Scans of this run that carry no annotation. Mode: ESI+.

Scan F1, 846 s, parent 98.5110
strong (>30%): 87.0028 96.0085
medium (5-30%): 77.9971 82.9951 86.0048 88.0041 90.9474 97.0080
weak (<5%): 76.9983 95.0105

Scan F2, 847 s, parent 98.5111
strong (>30%): 87.0040 96.0088
medium (5-30%): 77.9964 86.0045 88.0025 90.9461
weak (<5%): 80.9744 82.9931 97.0085

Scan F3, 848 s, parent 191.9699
strong (>30%): 173.9621 191.9700
medium (5-30%): 102.9458 127.0230 128.9331 141.9522 142.9534 146.0164 146.9619 150.9363 151.9650 156.9719 164.9789 168.9467 169.9930 174.1497 174.9562 175.1501

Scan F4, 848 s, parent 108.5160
strong (>30%): 77.9986 87.0023
medium (5-30%): 82.9969 86.0075 89.0211 90.8950 96.0076 98.0173 98.9489 99.9455 101.9509
weak (<5%): 101.9769

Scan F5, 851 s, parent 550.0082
strong (>30%): 526.9938 527.9939
medium (5-30%): 115.9574 133.9679 321.9293 525.9938 526.4863 527.4932 528.4946 528.9937 537.4387 538.5014
weak (<5%): 150.9480 204.9742 319.9543 411.9375 508.1469 515.4792

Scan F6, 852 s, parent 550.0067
strong (>30%): 526.9922
medium (5-30%): 113.9625 115.9564 133.9674 183.9630 236.9608 460.8004 497.4614 508.9860 517.4674 517.9909 523.6027 526.9079 527.4942 527.9863 537.0055 537.5123 541.5051

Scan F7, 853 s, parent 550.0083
strong (>30%): 526.9904
medium (5-30%): 115.9573 117.9625 212.9097 280.8963 306.9030 522.1116 525.9988 526.5195 527.4915 528.0032 528.9942 536.9950 538.4885
weak (<5%): 230.0065 245.9412 299.0668 483.3242

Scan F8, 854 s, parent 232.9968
strong (>30%): 132.9542 173.9631 190.9978 191.9677 232.9968
medium (5-30%): 113.9640 148.9734 150.9386 163.0146 176.9895 190.0016 190.9415 190.9634 191.9372 192.9892 206.9064 207.9848 214.9929

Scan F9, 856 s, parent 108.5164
strong (>30%): 86.0068 87.0040 96.0091
medium (5-30%): 77.9974 86.0449 88.9498 90.9015 95.0092 96.9997 98.0161 99.9469 106.0334

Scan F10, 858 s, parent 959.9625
strong (>30%): 959.9673
medium (5-30%): 216.0044 373.8319 484.7207 492.1575 512.3209 561.3861 561.5782 562.3706 577.8759 598.9940 688.5300 731.8145 745.5033 753.0022 824.1011 922.0104 957.9892

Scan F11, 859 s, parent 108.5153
strong (>30%): 77.9980 87.0030
medium (5-30%): 76.8750 77.0000 77.0264 82.9884 86.0056 96.0096 99.9447 105.0317 105.9714

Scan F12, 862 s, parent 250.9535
strong (>30%): 167.9162 168.9235 227.9383
medium (5-30%): 74.9365 91.0563 125.9656 138.9686 142.9529 158.9723 171.9854 178.9159 203.9361 209.9280 211.9298 213.9400 220.9172 224.9461 245.9482

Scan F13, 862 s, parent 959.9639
strong (>30%): 959.9680
medium (5-30%): 388.3053 454.6675 507.5825 555.7424 556.5687 604.2579 627.9833 641.2168 686.0536 698.9605 747.6482 761.1858 770.2289 789.9852 921.9996 957.9911 958.0474

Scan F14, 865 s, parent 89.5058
strong (>30%): 87.0035
medium (5-30%): 77.9977 86.0052
weak (<5%): 85.9681

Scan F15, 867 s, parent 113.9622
strong (>30%): 90.9466 113.9630
medium (5-30%): 100.9399 108.0081

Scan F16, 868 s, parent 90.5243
strong (>30%): 87.0034
medium (5-30%): 77.9990 78.9975 81.9237 88.0026 88.0221

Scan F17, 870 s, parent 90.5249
strong (>30%): 77.9989 87.0033
medium (5-30%): 78.9969 79.0173

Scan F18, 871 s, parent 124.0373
strong (>30%): 124.0378
medium (5-30%): 78.0339 90.9511 119.0147

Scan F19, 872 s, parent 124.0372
strong (>30%): 124.0382
medium (5-30%): 78.0345 80.0488 113.9610
weak (<5%): 84.9558 121.0316

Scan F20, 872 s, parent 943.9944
strong (>30%): 943.9938
medium (5-30%): 297.8387 502.7644 544.1600 580.2421 611.6812 617.1594 632.5681 637.8155 651.0938 667.3674 716.6974 763.6672 765.7445 805.6732 822.7203 844.7061 922.0018

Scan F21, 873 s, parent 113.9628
strong (>30%): 113.9626
medium (5-30%): 90.9471 100.9412 111.0279

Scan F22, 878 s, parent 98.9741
strong (>30%): 98.9748
medium (5-30%): 77.9862 77.9993 78.9981 86.9840

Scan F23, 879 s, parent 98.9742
strong (>30%): 98.9737
weak (<5%): 87.0026

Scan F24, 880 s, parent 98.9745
strong (>30%): 98.9748
medium (5-30%): 80.9737 87.0023 96.0083

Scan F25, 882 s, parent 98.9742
strong (>30%): 98.9749
medium (5-30%): 77.9992 80.9939 87.0027

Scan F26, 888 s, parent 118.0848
strong (>30%): 118.0851
medium (5-30%): 98.9726 101.0074
weak (<5%): 80.9905

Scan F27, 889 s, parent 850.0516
strong (>30%): 807.9951 809.0010 850.0536
medium (5-30%): 165.9446 212.9147 236.9534 256.9829 364.9195 413.7670 455.3042 543.9503 563.9575 604.8763 639.7245 675.9798 708.7647 709.7772 723.6803

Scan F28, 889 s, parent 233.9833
strong (>30%): 173.9521 191.9701 209.9806
medium (5-30%): 115.9439 132.9577 132.9849 142.9531 145.0079 163.0443 163.9744 174.9638 175.0147 189.0092 190.9881 191.0370 192.9771 193.9265 225.2809

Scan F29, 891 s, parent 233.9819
strong (>30%): 132.9556 173.9590 174.9667 191.9721 192.9785 209.9798
medium (5-30%): 115.9583 142.9512 149.0202 167.9715 173.9816 175.0236 189.0073 189.0328 191.0417 191.9387 205.0046 207.0247

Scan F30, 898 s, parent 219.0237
strong (>30%): 98.9740 217.1037
medium (5-30%): 90.9493 99.9793 116.9854 131.0869 134.9917 152.9749 158.9958 173.9817 174.9770 175.9647 175.9807 176.9834 177.0112 191.9946 193.9688 194.9417

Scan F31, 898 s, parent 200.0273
strong (>30%): 98.9743
medium (5-30%): 101.9403 116.9847 118.9417 155.9717 156.9756 157.9746 159.9663 174.9870 175.9788 177.0022
weak (<5%): 90.9046 133.9565 158.9985 176.2175 177.9551 186.9968 195.0210

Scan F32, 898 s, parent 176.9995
strong (>30%): 98.9745
medium (5-30%): 90.9469 115.0518 116.9829 118.9436 132.9574 134.9985 142.9539 147.1141 150.9684 157.9686 158.0892 158.1118 158.9935 159.0764 164.9851 175.0208 175.0451

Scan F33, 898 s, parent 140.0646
strong (>30%): 98.9740 116.9848 120.9958
medium (5-30%): 78.9846 79.0541 96.9981 97.9672 110.9762 111.0411 114.9812 115.9998 117.9889 118.9414 126.9690 129.0296 132.9568 136.9663 140.0665

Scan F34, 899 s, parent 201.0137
strong (>30%): 98.9748
medium (5-30%): 116.9836 118.9403 126.9669 134.9919 138.9707 149.9602 157.9745 158.9946 175.9825 177.0077 177.9572
weak (<5%): 84.0884 99.9784 108.9552 111.0028 160.9757 198.9708

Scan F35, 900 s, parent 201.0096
strong (>30%): 98.9744 116.9842
medium (5-30%): 157.9730 158.9957 159.9682 175.9838 177.0063
weak (<5%): 128.9365 131.9987 140.0012 140.0689 142.0514 158.0110 159.9478 161.0986 161.9941 177.9585 182.9635

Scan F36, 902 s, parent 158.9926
strong (>30%): 98.9733
medium (5-30%): 99.9772 112.9863 116.9692 116.9860 118.9666 132.9523 133.9558
weak (<5%): 88.9689 93.0698 97.9669 112.0857 131.9938 134.0704 134.9780 135.0026 151.9723 156.9746

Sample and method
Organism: Mus musculus
Mass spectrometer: maXis
Preparation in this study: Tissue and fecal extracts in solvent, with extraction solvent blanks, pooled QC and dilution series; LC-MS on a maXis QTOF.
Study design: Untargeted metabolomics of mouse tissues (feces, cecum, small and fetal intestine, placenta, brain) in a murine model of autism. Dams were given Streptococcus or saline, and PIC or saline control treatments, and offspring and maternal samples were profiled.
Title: CalTech murine model autism study
Accession: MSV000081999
